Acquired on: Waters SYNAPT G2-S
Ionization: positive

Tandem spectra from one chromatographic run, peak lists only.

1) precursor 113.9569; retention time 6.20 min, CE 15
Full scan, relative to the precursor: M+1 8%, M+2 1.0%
54.1815 (65), 61.3405 (100), 61.7452 (54), 61.8276 (33), 63.6637 (15), 63.8230 (51), 67.2739 (40), 78.6868 (46), 81.0662 (20), 96.2909 (56), 109.4718 (34), 111.6893 (22)

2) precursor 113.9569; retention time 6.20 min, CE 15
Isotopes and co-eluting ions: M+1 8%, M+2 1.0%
58.4306 (33), 59.3993 (52), 64.4940 (100), 77.1666 (98), 79.8996 (76)

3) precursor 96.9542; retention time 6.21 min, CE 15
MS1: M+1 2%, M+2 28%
52.9168 (100)

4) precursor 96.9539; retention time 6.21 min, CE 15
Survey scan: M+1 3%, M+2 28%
52.3498 (39), 55.4816 (42), 60.6107 (100), 65.2575 (36), 71.6316 (56), 80.7867 (33), 82.1725 (44), 84.1834 (84), 84.6060 (31), 89.3403 (67), 93.8866 (40), 94.8133 (56)

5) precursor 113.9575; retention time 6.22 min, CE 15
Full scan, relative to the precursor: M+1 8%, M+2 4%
79.0461 (100)

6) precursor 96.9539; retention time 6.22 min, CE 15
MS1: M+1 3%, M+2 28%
92.2458 (100)

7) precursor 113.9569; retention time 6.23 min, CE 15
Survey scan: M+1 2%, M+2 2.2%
81.9863 (24), 97.0214 (100), 99.9213 (59), 101.8718 (40), 102.9491 (21)

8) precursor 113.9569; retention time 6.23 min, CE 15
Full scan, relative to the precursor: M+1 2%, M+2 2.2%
51.6223 (100), 99.5345 (37), 100.7573 (37)

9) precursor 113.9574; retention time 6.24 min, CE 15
53.8084 (51), 57.7086 (36), 59.2745 (100), 66.4303 (67), 70.1089 (44), 72.3894 (36), 112.0990 (98)

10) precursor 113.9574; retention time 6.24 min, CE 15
76.3941 (100)

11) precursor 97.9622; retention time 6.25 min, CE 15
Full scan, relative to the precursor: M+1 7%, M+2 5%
67.6457 (100)

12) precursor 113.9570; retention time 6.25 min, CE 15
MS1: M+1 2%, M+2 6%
50.4020 (41), 51.1701 (45), 53.9195 (100), 73.7977 (61), 83.2252 (43), 85.4172 (52), 96.2211 (50), 104.3129 (61), 109.3132 (100), 109.4673 (89), 110.7453 (55), 111.1591 (66)

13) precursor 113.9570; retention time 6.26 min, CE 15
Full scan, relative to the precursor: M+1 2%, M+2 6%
100.7883 (100)

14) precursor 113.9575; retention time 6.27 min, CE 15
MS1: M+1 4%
50.0530 (27), 53.9785 (25), 56.3804 (25), 57.5991 (34), 58.5627 (14), 60.1828 (14), 68.8770 (23), 75.5929 (24), 76.7871 (28), 77.8381 (40), 93.4082 (100), 97.0419 (17)

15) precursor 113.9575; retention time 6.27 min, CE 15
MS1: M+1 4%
106.6649 (100)

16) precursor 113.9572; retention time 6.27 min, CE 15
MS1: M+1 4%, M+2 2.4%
69.0059 (14), 74.0874 (100), 87.0634 (24)

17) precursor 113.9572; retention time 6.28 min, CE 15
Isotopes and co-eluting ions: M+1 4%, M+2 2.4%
110.7363 (100)

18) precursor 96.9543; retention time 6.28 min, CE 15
91.7692 (100)

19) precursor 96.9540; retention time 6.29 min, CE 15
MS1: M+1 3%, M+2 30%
51.1554 (61), 61.7277 (38), 69.1767 (52), 70.3487 (27), 76.8380 (100), 80.5970 (88), 82.7016 (45), 93.4508 (32)

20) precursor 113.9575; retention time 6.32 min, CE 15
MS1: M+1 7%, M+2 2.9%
61.3029 (100)

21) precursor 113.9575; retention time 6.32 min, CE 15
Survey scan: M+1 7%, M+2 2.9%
113.0670 (100)

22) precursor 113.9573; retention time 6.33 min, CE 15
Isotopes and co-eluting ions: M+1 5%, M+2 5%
67.9893 (71), 77.9694 (100), 83.9629 (38), 92.1024 (41), 101.9746 (94)

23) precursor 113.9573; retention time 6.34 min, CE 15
61.9153 (47), 66.9569 (27), 68.9859 (100), 77.9301 (44), 77.9963 (51), 93.8765 (35), 94.9329 (75), 95.8538 (85), 111.0979 (58)

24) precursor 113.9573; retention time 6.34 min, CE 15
92.1464 (100)

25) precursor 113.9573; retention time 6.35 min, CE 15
59.2745 (30), 61.1285 (33), 63.6576 (32), 64.8585 (57), 65.4051 (20), 71.0998 (19), 79.7402 (19), 87.4697 (24), 88.2988 (36), 91.7403 (100), 101.9690 (29), 102.6780 (42), 108.3404 (32), 109.3873 (32)

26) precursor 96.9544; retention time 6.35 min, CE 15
54.0716 (100)

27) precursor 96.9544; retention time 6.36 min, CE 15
66.2612 (100)

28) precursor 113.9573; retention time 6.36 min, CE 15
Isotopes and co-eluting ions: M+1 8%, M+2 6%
61.0088 (62), 68.0345 (65), 69.0767 (100), 86.9266 (51)

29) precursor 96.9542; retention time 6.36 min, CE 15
84.8435 (100)

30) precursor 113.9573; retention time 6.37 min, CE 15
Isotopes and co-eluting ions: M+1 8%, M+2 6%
64.5791 (100)

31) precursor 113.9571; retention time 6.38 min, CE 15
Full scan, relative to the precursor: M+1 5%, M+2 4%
51.8876 (28), 51.9351 (20), 53.4486 (18), 54.2660 (25), 54.6604 (75), 55.5768 (19), 55.6575 (58), 59.5130 (49), 61.3583 (19), 63.0617 (88), 66.1904 (20), 69.8235 (39), 76.5350 (19), 76.6758 (33), 78.4390 (44), 87.4941 (28), 96.9181 (20), 110.2990 (100)

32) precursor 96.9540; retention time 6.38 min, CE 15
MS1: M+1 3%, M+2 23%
92.5791 (100)

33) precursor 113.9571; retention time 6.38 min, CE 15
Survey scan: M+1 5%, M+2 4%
55.4139 (36), 102.7442 (100), 113.9592 (41)

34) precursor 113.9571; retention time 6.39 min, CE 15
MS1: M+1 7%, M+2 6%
62.9013 (81), 87.0698 (32), 97.9719 (100), 111.0716 (94)

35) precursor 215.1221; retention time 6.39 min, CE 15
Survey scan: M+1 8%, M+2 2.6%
77.0303 (38), 120.9860 (27), 130.9605 (25), 132.9574 (33), 134.8636 (25), 134.9378 (32), 140.9035 (35), 143.9104 (45), 188.0992 (100)

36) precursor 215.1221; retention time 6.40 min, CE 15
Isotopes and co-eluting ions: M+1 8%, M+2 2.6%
102.9338 (55), 118.9139 (40), 121.0594 (38), 136.9250 (55), 150.0959 (60), 154.9273 (52), 156.0735 (76), 159.0777 (55), 171.0290 (52), 204.0851 (90), 215.1217 (100)

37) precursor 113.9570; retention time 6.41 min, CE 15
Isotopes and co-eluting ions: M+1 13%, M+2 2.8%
56.9671 (51), 75.0519 (44), 84.0438 (21), 84.9532 (100), 99.9944 (27), 101.0734 (45), 108.9459 (28)

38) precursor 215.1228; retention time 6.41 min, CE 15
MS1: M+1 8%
76.0531 (65), 118.9134 (31), 122.9428 (31), 135.9226 (100), 140.9521 (75), 144.0497 (34), 145.0603 (61), 158.0059 (65), 166.9885 (73), 171.1019 (84), 181.9792 (67), 185.0639 (31), 205.1337 (35), 215.1218 (45)

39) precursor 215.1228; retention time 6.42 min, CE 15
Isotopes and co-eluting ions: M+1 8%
108.9733 (36), 118.9154 (38), 125.9713 (100), 128.8687 (25), 155.9685 (30), 186.1218 (30), 215.1230 (86)

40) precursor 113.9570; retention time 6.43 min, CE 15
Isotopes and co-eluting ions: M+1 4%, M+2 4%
50.4146 (27), 50.4708 (26), 52.5467 (71), 55.9914 (41), 57.5063 (47), 68.8172 (100), 71.9748 (27), 76.6103 (29), 90.2287 (28), 98.8032 (23), 108.0699 (25)

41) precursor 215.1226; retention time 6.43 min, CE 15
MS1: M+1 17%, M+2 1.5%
98.9481 (35), 133.9261 (96), 136.9268 (22), 157.0417 (100), 173.0768 (24), 178.9707 (26), 180.9293 (38), 186.1139 (71), 192.1468 (28), 215.1197 (74)

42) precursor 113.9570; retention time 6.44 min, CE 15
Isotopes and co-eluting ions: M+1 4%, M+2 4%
114.0862 (100)

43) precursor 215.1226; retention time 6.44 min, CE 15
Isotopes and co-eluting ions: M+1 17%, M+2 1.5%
112.9837 (73), 131.9253 (38), 134.9363 (29), 136.9231 (100), 136.9284 (55), 140.9112 (38), 168.9951 (57), 201.8229 (59), 215.1216 (39)

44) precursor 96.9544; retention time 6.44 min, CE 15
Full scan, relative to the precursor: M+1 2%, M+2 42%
83.2805 (100)

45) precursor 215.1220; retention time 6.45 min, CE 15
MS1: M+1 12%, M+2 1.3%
66.0710 (17), 70.9845 (23), 94.9044 (36), 95.0231 (11), 116.9264 (16), 119.1385 (56), 136.9244 (15), 138.9771 (15), 142.0746 (100), 148.9945 (25), 163.8943 (12), 165.2131 (13), 170.1349 (15), 175.1230 (12), 177.7848 (16), 182.0295 (12)

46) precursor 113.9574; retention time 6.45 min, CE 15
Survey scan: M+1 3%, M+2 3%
92.1779 (100)

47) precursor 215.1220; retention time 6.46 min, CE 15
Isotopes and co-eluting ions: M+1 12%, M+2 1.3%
57.9617 (46), 108.9616 (43), 156.9375 (74), 203.1432 (100)

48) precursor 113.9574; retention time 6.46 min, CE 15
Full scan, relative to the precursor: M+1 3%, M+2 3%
53.4930 (17), 57.9329 (12), 82.4954 (100)

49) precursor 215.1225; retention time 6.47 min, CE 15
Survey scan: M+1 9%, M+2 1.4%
50.0552 (21), 53.9753 (45), 78.0834 (20), 88.0656 (27), 95.8570 (42), 96.8640 (16), 113.0312 (47), 113.0627 (15), 116.0535 (48), 137.0215 (16), 144.0760 (19), 145.8497 (30), 154.1756 (34), 174.0630 (52), 176.9852 (62), 179.8403 (50), 191.9222 (54), 215.1222 (100)

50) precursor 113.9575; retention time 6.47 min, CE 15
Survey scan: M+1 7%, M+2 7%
59.1000 (100)

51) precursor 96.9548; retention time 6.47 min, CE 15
75.5561 (100), 93.0624 (61)
